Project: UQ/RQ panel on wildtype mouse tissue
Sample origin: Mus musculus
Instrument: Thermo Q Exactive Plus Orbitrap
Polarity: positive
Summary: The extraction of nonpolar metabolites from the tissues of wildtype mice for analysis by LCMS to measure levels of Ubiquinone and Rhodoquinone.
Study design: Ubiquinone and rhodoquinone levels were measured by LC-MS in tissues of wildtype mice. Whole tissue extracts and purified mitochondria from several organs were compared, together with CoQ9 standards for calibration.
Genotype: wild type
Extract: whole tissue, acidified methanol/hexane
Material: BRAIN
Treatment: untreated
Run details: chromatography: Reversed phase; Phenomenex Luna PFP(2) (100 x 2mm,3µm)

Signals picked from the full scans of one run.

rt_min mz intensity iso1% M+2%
9.74 797.003 2.4e5 66 -
9.74 861.448 2.4e5 53 -
9.74 892.468 2.3e5 - -
9.74 865.467 2.2e5 - -
9.74 788.008 1.7e5 71 36
9.74 771.576 1.6e5 - -
9.74 834.591 1.5e5 - -
9.74 820.014 1.5e5 - -
9.74 852.948 1.4e5 86 61
9.74 815.002 1.3e5 - -
9.74 840.949 1.3e5 - -
9.74 871.457 1.3e5 - -
9.74 831.982 1.2e5 56 -
9.74 877.465 1.2e5 - -
9.74 818.988 1.2e5 - -
9.74 845.457 1.1e5 - -
9.74 851.946 1.1e5 - -
9.74 879.958 1.0e5 - -
9.74 784.003 5.7e5 - -
9.74 846.458 3.5e5 - -
9.74 816.550 2.7e5 59 -
9.74 839.429 2.5e5 - -
9.74 850.478 2.5e5 - -
9.74 834.943 2.2e5 - -
9.74 759.433 2.0e5 - -
9.74 774.513 2.0e5 - -
9.74 794.574 1.9e5 47 -
9.74 851.467 1.9e5 - -
9.74 851.958 1.3e5 - -
9.74 910.468 1.3e5 - -
9.74 863.459 1.3e5 - -
9.74 860.961 1.2e5 - -
9.74 719.540 1.2e5 - -
9.74 765.818 1.1e5 - -
9.74 766.014 1.0e5 - -
9.74 762.499 1.0e5 54 -
9.74 762.603 1.0e5 - -
9.74 790.538 7.5e6 51 22
9.74 857.417 6.3e5 54 -
9.74 788.640 2.6e5 - -
